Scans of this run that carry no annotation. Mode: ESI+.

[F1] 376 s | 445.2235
[167.108,0.27]
[202.964,0.70]
[220.971,1.00]
[221.004,0.25]
[221.972,0.31]
[238.983,0.26]
[239.090,0.30]
[333.096,1.00]
[334.099,0.30]
[386.160,0.27]

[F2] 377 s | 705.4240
[89.061,0.08]
[175.106,0.09]
[177.110,0.11]
[227.142,0.08]
[376.892,0.09]
[527.798,0.09]
[653.585,0.12]
[702.949,0.15]
[703.448,0.10]
[705.424,1.00]

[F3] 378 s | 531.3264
[89.054,0.46]
[133.084,0.96]
[283.175,0.46]
[387.233,0.47]
[451.365,1.00]
[452.368,0.85]
[495.813,0.50]
[507.499,0.58]
[528.006,0.50]
[529.349,0.65]

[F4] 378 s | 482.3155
[137.095,0.51]
[203.054,0.43]
[209.120,0.43]
[218.100,0.42]
[254.870,0.53]
[283.260,0.46]
[318.068,0.50]
[465.172,0.54]
[475.198,0.43]
[482.314,1.00]

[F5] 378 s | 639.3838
[227.201,0.24]
[247.212,0.22]
[268.156,0.18]
[275.172,0.17]
[341.811,0.18]
[486.955,0.18]
[562.391,0.18]
[637.249,0.17]
[637.400,0.57]
[639.384,1.00]

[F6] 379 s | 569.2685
[207.054,0.13]
[227.199,0.13]
[228.206,0.10]
[277.095,0.10]
[375.242,0.12]
[419.273,0.16]
[489.310,0.31]
[490.311,0.25]
[567.219,0.53]
[569.267,1.00]

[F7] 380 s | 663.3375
[147.108,0.02]
[177.110,0.03]
[225.148,0.03]
[227.124,0.03]
[245.137,0.03]
[370.847,0.02]
[485.316,0.02]
[543.388,0.12]
[661.391,0.04]
[663.336,1.00]

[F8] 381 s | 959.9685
[157.008,0.19]
[189.111,0.26]
[355.913,0.22]
[483.018,0.20]
[571.323,0.19]
[605.354,0.21]
[652.544,0.17]
[851.896,0.27]
[868.121,0.17]
[959.960,1.00]

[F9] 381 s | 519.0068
[352.751,0.12]
[357.151,0.14]
[400.018,0.13]
[440.780,0.16]
[461.497,0.15]
[493.265,0.14]
[498.491,0.22]
[507.508,0.32]
[517.308,0.14]
[517.368,1.00]

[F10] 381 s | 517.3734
[186.987,0.19]
[227.122,0.34]
[237.025,0.17]
[311.935,0.22]
[332.162,0.21]
[385.787,0.19]
[454.486,0.27]
[507.504,0.23]
[515.370,0.38]
[517.370,1.00]

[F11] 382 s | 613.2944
[87.047,0.44]
[177.115,0.24]
[219.136,0.25]
[267.092,0.28]
[331.174,0.28]
[367.276,0.28]
[382.870,0.24]
[490.794,0.26]
[533.340,0.81]
[613.292,1.00]

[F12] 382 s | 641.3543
[221.073,0.06]
[268.869,0.06]
[380.155,0.06]
[453.324,0.06]
[461.183,0.07]
[540.413,0.08]
[561.396,1.00]
[562.399,0.31]
[571.779,0.06]
[639.369,0.12]

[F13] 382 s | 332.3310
[91.053,0.14]
[95.091,0.23]
[121.062,0.15]
[181.125,0.17]
[224.931,0.13]
[255.097,0.13]
[261.168,0.10]
[280.050,0.11]
[310.909,0.14]
[332.336,1.00]

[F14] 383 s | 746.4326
[211.104,0.05]
[277.092,0.05]
[505.290,0.05]
[512.295,0.05]
[605.895,0.05]
[649.447,1.00]
[650.451,0.30]
[651.451,0.07]
[665.403,0.05]
[665.475,0.06]

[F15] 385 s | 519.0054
[395.479,0.25]
[404.494,0.30]
[430.923,0.27]
[451.201,0.34]
[452.168,0.27]
[493.205,0.28]
[498.491,0.49]
[500.339,0.24]
[507.502,0.71]
[517.368,1.00]

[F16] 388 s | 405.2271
[213.927,0.07]
[231.936,0.08]
[238.038,0.07]
[270.247,0.10]
[303.182,0.08]
[325.270,1.00]
[326.278,0.12]
[372.882,0.07]
[377.271,0.08]
[405.225,0.08]

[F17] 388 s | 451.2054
[172.937,0.37]
[177.108,0.22]
[197.953,0.27]
[241.146,0.28]
[254.930,0.22]
[263.077,0.30]
[429.037,0.26]
[449.244,0.27]
[449.365,1.00]
[451.207,0.31]

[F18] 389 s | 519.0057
[163.075,0.22]
[186.995,0.30]
[228.911,0.23]
[455.185,0.21]
[460.473,0.21]
[498.298,0.27]
[498.493,0.32]
[498.565,0.23]
[507.500,0.68]
[517.371,1.00]

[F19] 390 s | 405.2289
[283.088,0.04]
[325.271,1.00]
[326.272,0.23]

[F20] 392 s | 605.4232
[133.083,0.03]
[255.231,0.02]
[283.118,0.02]
[325.244,0.02]
[359.865,0.02]
[360.933,0.02]
[396.815,0.02]
[416.260,0.02]
[602.212,0.02]
[605.425,1.00]

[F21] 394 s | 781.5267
[237.158,0.01]
[285.178,0.01]
[311.298,0.01]
[430.741,0.01]
[594.385,0.01]
[777.585,0.01]
[778.589,0.02]
[779.446,0.01]
[779.478,0.01]
[781.526,1.00]

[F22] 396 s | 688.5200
[191.064,0.32]
[201.116,0.28]
[277.127,0.34]
[329.208,0.44]
[361.954,0.35]
[386.212,0.35]
[530.830,0.37]
[672.508,0.37]
[682.437,0.31]
[688.523,1.00]

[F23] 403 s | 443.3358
[179.069,0.10]
[315.092,0.13]
[343.154,0.07]
[358.807,0.06]
[382.199,0.07]
[389.170,0.09]
[414.794,0.06]
[437.523,0.06]
[441.336,0.08]
[443.333,1.00]

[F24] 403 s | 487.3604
[128.981,0.80]
[267.231,0.66]
[350.147,0.76]
[357.880,1.00]
[373.719,0.86]
[384.355,0.66]
[430.481,0.65]
[447.359,0.72]
[469.490,0.68]
[485.237,0.92]

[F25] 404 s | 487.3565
[209.098,0.11]
[253.042,0.15]
[287.836,0.10]
[313.273,0.11]
[330.185,0.09]
[383.217,0.14]
[395.226,0.11]
[438.873,0.09]
[482.266,0.15]
[487.356,1.00]

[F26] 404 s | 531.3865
[277.272,0.10]
[365.215,0.09]
[388.256,0.09]
[395.474,0.09]
[420.404,0.09]
[501.922,0.09]
[507.494,0.13]
[528.366,0.09]
[529.360,0.20]
[531.381,1.00]

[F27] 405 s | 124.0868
[123.073,0.02]
[124.087,1.00]

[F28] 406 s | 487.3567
[91.056,0.08]
[233.109,0.07]
[247.088,0.08]
[255.227,0.07]
[283.151,0.07]
[315.203,0.07]
[339.703,0.09]
[443.250,0.07]
[471.109,0.08]
[487.354,1.00]

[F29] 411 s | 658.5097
[81.030,0.11]
[133.086,0.27]
[177.114,0.26]
[339.250,0.41]
[432.811,0.14]
[439.204,0.11]
[459.290,0.12]
[655.432,0.10]
[656.389,0.15]
[658.512,1.00]

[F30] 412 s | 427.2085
[203.173,0.06]
[255.267,0.06]
[271.191,0.13]
[289.202,0.10]
[317.199,0.06]
[325.333,0.08]
[380.066,0.07]
[409.197,0.08]
[411.313,0.06]
[427.207,1.00]

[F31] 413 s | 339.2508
[275.197,0.09]
[297.175,0.06]
[309.166,0.08]
[317.200,0.09]
[320.870,0.07]
[328.933,0.08]
[330.816,0.05]
[335.065,0.11]
[337.098,0.21]
[339.256,1.00]

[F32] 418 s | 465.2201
[271.197,0.13]
[359.241,0.17]
[365.304,0.26]
[369.299,0.38]
[370.298,0.15]
[383.313,1.00]
[384.324,0.18]
[403.271,0.30]
[463.280,0.11]
[465.217,0.88]

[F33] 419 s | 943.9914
[163.071,0.06]
[317.165,0.06]
[471.243,0.16]
[571.349,0.07]
[683.141,0.07]
[770.845,0.08]
[939.576,0.08]
[940.562,0.08]
[941.606,0.10]
[943.991,1.00]

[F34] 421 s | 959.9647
[347.168,0.57]
[457.954,0.57]
[471.239,1.00]
[511.244,0.53]
[515.273,0.67]
[515.338,0.51]
[579.407,0.58]
[881.599,0.51]
[937.738,0.56]
[958.011,0.81]

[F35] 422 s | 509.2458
[271.193,0.18]
[289.205,0.16]
[315.219,0.21]
[403.278,0.19]
[404.271,0.08]
[429.286,0.16]
[430.289,0.14]
[447.295,0.15]
[507.501,0.12]
[509.246,1.00]

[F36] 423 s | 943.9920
[181.079,0.07]
[283.296,0.07]
[295.153,0.07]
[778.439,0.07]
[939.580,0.07]
[940.420,0.08]
[940.581,0.35]
[941.586,0.11]
[941.637,0.16]
[944.000,1.00]

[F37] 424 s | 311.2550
[155.176,0.06]
[167.143,0.03]
[192.176,0.07]
[253.185,0.03]
[267.000,0.06]
[292.939,0.06]
[309.127,0.04]
[311.256,1.00]

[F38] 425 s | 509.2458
[207.056,0.06]
[253.185,0.27]
[269.181,0.19]
[271.196,0.07]
[289.207,0.22]
[360.252,0.09]
[403.273,0.10]
[429.286,0.17]
[447.296,0.13]
[509.244,1.00]

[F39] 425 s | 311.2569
[165.131,0.04]
[239.149,0.04]
[242.050,0.04]
[247.075,0.07]
[253.280,0.03]
[259.253,0.04]
[273.903,0.04]
[308.910,0.05]
[309.242,0.05]
[311.254,1.00]

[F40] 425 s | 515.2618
[85.096,0.04]
[97.031,0.06]
[133.094,0.07]
[207.053,0.05]
[339.217,0.05]
[395.315,0.08]
[435.368,0.25]
[478.965,0.05]
[513.353,0.11]
[515.263,1.00]

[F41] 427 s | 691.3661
[309.283,0.05]
[327.210,0.03]
[362.686,0.03]
[381.197,0.03]
[387.257,0.03]
[411.315,0.03]
[571.417,0.12]
[572.428,0.08]
[661.036,0.03]
[691.368,1.00]

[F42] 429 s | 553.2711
[155.109,0.05]
[233.073,0.13]
[271.194,0.06]
[283.263,0.15]
[359.249,0.07]
[429.281,0.07]
[447.307,0.08]
[448.296,0.07]
[473.315,0.19]
[553.272,1.00]

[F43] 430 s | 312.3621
[164.149,0.01]
[260.117,0.01]
[288.986,0.01]
[293.173,0.02]
[296.215,0.01]
[312.362,1.00]

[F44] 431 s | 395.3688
[134.999,0.16]
[145.103,0.27]
[166.078,0.18]
[241.193,0.21]
[248.238,0.27]
[251.124,0.17]
[255.069,0.31]
[276.277,0.23]
[355.277,0.23]
[395.364,1.00]

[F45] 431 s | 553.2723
[89.059,0.44]
[163.114,0.50]
[177.126,0.46]
[223.102,0.44]
[269.245,0.42]
[271.200,0.45]
[283.264,0.42]
[337.104,0.42]
[473.306,0.84]
[553.267,1.00]

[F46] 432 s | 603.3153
[199.143,0.03]
[265.102,0.03]
[347.254,0.03]
[350.257,0.05]
[457.856,0.03]
[483.364,0.18]
[499.351,0.03]
[523.408,0.05]
[524.416,0.03]
[603.316,1.00]

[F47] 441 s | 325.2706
[101.098,0.11]
[179.034,0.11]
[191.901,0.11]
[210.036,0.12]
[291.892,0.09]
[309.081,0.09]
[322.930,0.03]
[323.177,0.06]
[325.269,1.00]

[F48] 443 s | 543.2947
[89.058,0.06]
[111.058,0.09]
[213.223,0.06]
[283.263,0.09]
[330.384,0.06]
[423.341,0.29]
[424.344,0.06]
[489.511,0.06]
[541.384,0.06]
[543.295,1.00]

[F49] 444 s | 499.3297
[227.237,0.37]
[228.243,0.25]
[233.154,0.25]
[284.261,0.22]
[419.373,0.62]
[420.375,0.30]
[440.316,0.21]
[447.389,0.25]
[497.277,1.00]
[497.351,0.58]

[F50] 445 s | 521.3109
[441.355,1.00]
[442.362,0.26]
[443.367,0.07]
[463.256,0.05]
[498.489,0.05]
[498.542,0.06]
[507.488,0.07]
[519.267,0.10]

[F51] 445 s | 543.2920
[123.042,0.09]
[149.096,0.05]
[176.119,0.05]
[395.333,0.05]
[401.226,0.05]
[423.345,0.45]
[424.361,0.09]
[498.483,0.05]
[541.360,0.08]
[543.294,1.00]

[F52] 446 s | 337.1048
[235.207,0.05]
[278.245,0.08]
[335.218,0.18]
[337.107,1.00]

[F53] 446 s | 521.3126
[97.099,0.06]
[111.081,0.05]
[271.062,0.05]
[389.009,0.06]
[441.355,1.00]
[442.357,0.25]
[443.375,0.14]
[499.470,0.06]
[511.025,0.05]
[518.999,0.08]

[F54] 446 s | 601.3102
[175.138,0.12]
[315.094,0.37]
[471.170,0.11]
[501.282,0.08]
[543.301,0.12]
[584.005,0.11]
[594.877,0.10]
[599.037,0.08]
[599.420,0.19]
[601.309,1.00]

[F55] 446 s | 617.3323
[85.103,0.12]
[225.089,0.11]
[251.067,0.09]
[267.159,0.08]
[303.292,0.08]
[333.202,0.08]
[497.385,0.16]
[533.348,0.09]
[601.319,0.09]
[617.335,1.00]

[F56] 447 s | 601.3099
[87.044,0.15]
[124.091,0.13]
[257.245,0.12]
[318.707,0.12]
[358.286,0.13]
[368.156,0.12]
[404.808,0.13]
[598.951,0.15]
[599.417,0.52]
[601.311,1.00]

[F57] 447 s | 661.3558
[121.064,0.04]
[229.124,0.04]
[325.273,0.10]
[361.248,0.06]
[365.134,0.04]
[541.416,0.08]
[581.394,0.06]
[658.335,0.05]
[659.291,0.07]
[661.355,1.00]

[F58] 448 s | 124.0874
[123.053,0.09]
[123.092,0.10]
[124.036,0.09]
[124.061,0.09]
[124.086,1.00]

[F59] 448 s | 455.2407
[142.939,0.14]
[186.947,0.06]
[257.244,0.12]
[327.275,0.05]
[331.172,0.08]
[335.294,0.07]
[345.299,0.06]
[350.763,0.09]
[452.751,0.06]
[455.242,1.00]

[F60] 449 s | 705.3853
[139.076,0.06]
[177.111,0.07]
[284.122,0.06]
[427.309,0.06]
[585.427,0.12]
[601.409,0.06]
[667.066,0.09]
[668.492,0.06]
[703.456,0.05]
[705.385,1.00]

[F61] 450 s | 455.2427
[142.938,0.18]
[144.933,0.09]
[209.117,0.08]
[217.013,0.09]
[247.076,0.08]
[252.874,0.09]
[363.244,0.08]
[452.300,0.08]
[453.302,0.21]
[455.245,1.00]

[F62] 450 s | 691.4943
[199.097,0.03]
[242.235,0.03]
[279.158,0.03]
[437.333,0.03]
[478.264,0.03]
[516.329,0.04]
[610.347,0.04]
[673.469,0.04]
[689.474,0.04]
[691.498,1.00]

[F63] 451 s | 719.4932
[145.098,0.02]
[177.111,0.02]
[311.292,0.03]
[397.878,0.03]
[417.188,0.02]
[485.313,0.02]
[641.065,0.02]
[716.972,0.02]
[717.972,0.02]
[719.490,1.00]

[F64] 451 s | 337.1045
[198.997,0.20]
[226.978,0.12]
[252.132,0.15]
[335.195,0.10]
[337.103,1.00]

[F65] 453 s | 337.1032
[139.038,0.06]
[151.105,0.08]
[184.039,0.02]
[213.037,0.10]
[259.138,0.03]
[330.837,0.06]
[335.220,0.09]
[335.250,0.07]
[335.289,0.03]
[337.103,1.00]

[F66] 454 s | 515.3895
[213.066,0.03]
[227.145,0.02]
[233.172,0.02]
[235.100,0.02]
[241.071,0.02]
[311.301,0.02]
[382.822,0.02]
[480.361,0.02]
[513.363,0.03]
[515.390,1.00]

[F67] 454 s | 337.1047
[239.244,0.07]
[251.123,0.05]
[337.104,1.00]

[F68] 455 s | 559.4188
[202.022,0.02]
[263.129,0.03]
[266.984,0.02]
[330.222,0.02]
[487.352,0.03]
[529.373,0.14]
[539.428,0.02]
[543.380,0.02]
[557.447,0.02]
[559.417,1.00]

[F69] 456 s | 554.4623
[88.046,0.38]
[95.009,0.42]
[115.965,0.44]
[177.111,0.55]
[331.221,0.49]
[471.368,0.83]
[472.365,1.00]
[535.347,0.41]
[537.431,0.47]
[551.850,0.44]

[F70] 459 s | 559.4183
[117.092,0.04]
[187.131,0.04]
[261.112,0.04]
[356.066,0.04]
[414.267,0.04]
[448.819,0.05]
[454.495,0.04]
[503.366,0.04]
[522.309,0.05]
[559.418,1.00]

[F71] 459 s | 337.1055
[213.090,0.24]
[229.097,0.29]
[275.160,0.03]
[276.224,0.20]
[276.900,0.25]
[280.117,0.20]
[290.179,0.11]
[337.104,1.00]

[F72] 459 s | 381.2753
[153.166,0.10]
[179.091,0.16]
[193.189,0.11]
[240.110,0.02]
[308.105,0.08]
[320.244,0.10]
[339.170,0.06]
[346.088,0.09]
[381.277,1.00]

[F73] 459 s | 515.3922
[186.096,0.02]
[285.134,0.02]
[347.215,0.02]
[373.281,0.02]
[441.323,0.02]
[443.335,0.03]
[485.346,0.18]
[486.331,0.03]
[486.370,0.02]
[515.392,1.00]

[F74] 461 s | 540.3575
[133.082,0.06]
[177.109,0.05]
[331.175,0.03]
[351.235,0.03]
[483.361,0.03]
[502.343,0.03]
[537.904,0.03]
[537.996,0.04]
[538.373,0.07]
[540.354,1.00]

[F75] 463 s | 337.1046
[80.954,0.13]
[118.092,0.14]
[170.987,0.19]
[223.206,0.05]
[277.143,0.14]
[316.362,0.04]
[319.064,0.10]
[320.982,0.13]
[321.068,0.03]
[337.106,1.00]

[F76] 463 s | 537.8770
[111.117,0.95]
[119.085,0.58]
[133.086,1.00]
[206.055,0.51]
[267.268,0.59]
[421.236,0.68]
[427.162,0.57]
[525.962,0.60]
[535.397,0.59]
[537.884,0.77]

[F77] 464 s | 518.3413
[89.061,0.13]
[133.087,0.08]
[227.127,0.12]
[344.752,0.08]
[366.774,0.08]
[395.223,0.08]
[507.497,0.10]
[507.849,0.09]
[516.381,0.10]
[518.342,1.00]

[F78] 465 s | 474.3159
[89.060,0.11]
[133.087,0.17]
[199.150,0.10]
[210.115,0.09]
[281.074,0.11]
[351.208,0.14]
[359.683,0.09]
[397.330,0.41]
[441.307,0.11]
[474.315,1.00]

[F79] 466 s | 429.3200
[109.064,0.16]
[109.102,0.16]
[150.136,0.24]
[186.050,0.21]
[288.916,0.16]
[324.327,0.36]
[355.280,0.51]
[397.289,0.75]
[411.364,0.21]
[429.315,1.00]

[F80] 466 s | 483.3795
[133.087,0.15]
[176.010,0.06]
[177.113,0.06]
[177.142,0.08]
[269.312,0.08]
[333.194,0.09]
[399.322,0.06]
[445.261,0.07]
[481.348,0.59]
[483.378,1.00]

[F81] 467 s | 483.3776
[97.098,0.09]
[133.090,0.06]
[167.073,0.07]
[194.911,0.06]
[239.232,0.06]
[287.181,0.09]
[442.093,0.08]
[449.294,0.10]
[481.361,0.41]
[483.378,1.00]

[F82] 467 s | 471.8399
[225.255,0.79]
[284.140,0.79]
[309.261,0.94]
[327.228,0.86]
[351.213,0.83]
[373.232,0.87]
[421.234,1.00]
[446.811,0.92]
[448.247,0.87]
[464.324,0.90]

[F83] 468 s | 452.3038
[133.083,0.11]
[144.074,0.08]
[193.120,0.11]
[210.121,0.16]
[310.953,0.07]
[358.286,0.09]
[410.280,0.07]
[441.825,0.10]
[449.327,0.09]
[452.304,1.00]

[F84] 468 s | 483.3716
[193.111,0.18]
[195.099,0.13]
[202.898,0.18]
[262.127,0.17]
[278.866,0.12]
[297.236,0.13]
[318.898,0.12]
[345.994,0.12]
[481.370,1.00]
[483.374,0.85]

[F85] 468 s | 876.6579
[89.085,0.43]
[133.085,0.53]
[166.088,0.60]
[223.136,0.51]
[310.137,0.45]
[436.322,0.63]
[581.412,0.43]
[761.119,0.49]
[865.311,0.46]
[876.657,1.00]

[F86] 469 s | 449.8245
[90.976,0.71]
[97.103,0.53]
[257.188,1.00]
[341.230,0.54]
[357.351,0.52]
[369.805,0.70]
[391.217,0.74]
[396.210,0.77]
[403.287,0.53]
[448.295,0.67]

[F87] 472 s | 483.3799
[153.093,0.50]
[162.141,0.50]
[220.903,0.38]
[289.167,0.48]
[422.336,0.67]
[464.397,0.47]
[465.333,0.40]
[470.992,0.65]
[481.365,1.00]
[481.730,0.58]

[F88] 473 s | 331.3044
[125.097,0.22]
[127.095,0.12]
[289.988,0.06]
[292.838,0.14]
[308.897,0.13]
[313.286,0.36]
[314.294,0.21]
[329.226,0.17]
[331.304,1.00]

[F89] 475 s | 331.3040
[113.077,0.38]
[141.109,0.22]
[147.085,0.20]
[149.064,0.40]
[157.103,0.19]
[213.165,0.19]
[248.192,0.26]
[270.848,0.24]
[313.286,0.27]
[331.304,1.00]

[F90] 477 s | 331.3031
[131.084,0.26]
[145.104,0.27]
[147.078,0.26]
[149.066,0.19]
[153.021,0.15]
[185.855,0.23]
[211.137,0.24]
[247.208,0.28]
[329.292,0.31]
[331.304,1.00]

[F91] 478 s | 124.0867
[123.076,0.11]
[123.095,0.22]
[123.917,0.04]
[124.030,0.04]
[124.087,1.00]

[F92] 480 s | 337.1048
[121.100,0.23]
[221.190,0.21]
[221.211,0.09]
[295.190,0.14]
[319.187,0.10]
[335.246,0.03]
[337.101,1.00]

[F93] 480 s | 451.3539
[159.116,0.23]
[187.172,0.25]
[215.181,0.22]
[233.148,0.27]
[256.216,0.24]
[355.258,0.31]
[391.304,0.41]
[410.804,0.27]
[412.213,0.22]
[451.350,1.00]

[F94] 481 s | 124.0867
[123.094,0.15]
[123.129,0.07]
[124.038,0.05]
[124.086,1.00]

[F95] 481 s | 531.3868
[203.107,0.28]
[215.130,0.30]
[389.855,0.29]
[395.316,0.19]
[433.935,0.24]
[458.346,0.21]
[499.356,0.75]
[500.363,0.23]
[529.406,0.43]
[531.381,1.00]

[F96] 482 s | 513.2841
[83.050,0.07]
[142.940,0.07]
[264.206,0.10]
[317.155,0.08]
[362.938,0.07]
[393.342,0.06]
[394.349,0.12]
[395.348,0.08]
[422.363,0.06]
[513.283,1.00]

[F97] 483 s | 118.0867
[116.966,0.07]
[118.034,0.19]
[118.085,1.00]
[118.235,0.05]

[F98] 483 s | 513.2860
[142.941,0.09]
[175.120,0.08]
[269.227,0.09]
[297.080,0.08]
[312.960,0.08]
[393.330,0.40]
[436.963,0.11]
[471.370,0.07]
[511.382,0.08]
[513.284,1.00]

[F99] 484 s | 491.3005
[107.089,0.07]
[175.130,0.06]
[193.128,0.06]
[236.125,0.06]
[255.278,0.05]
[394.322,0.06]
[411.343,1.00]
[412.352,0.28]
[413.350,0.07]
[491.296,0.09]

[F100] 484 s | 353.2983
[82.937,0.06]
[99.061,0.09]
[117.070,0.05]
[135.005,0.11]
[172.955,0.08]
[313.299,0.08]
[331.301,0.07]
[331.395,0.06]
[351.373,0.05]
[353.301,1.00]

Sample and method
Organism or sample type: Homo sapiens
Instrument: maXis
Sample: material: facial skin swab; clinical group: healthy; extract: ethanol-water 1:1; method: C18 reverse phase, ESI positive, maXis
Study: Shiseido skin samples
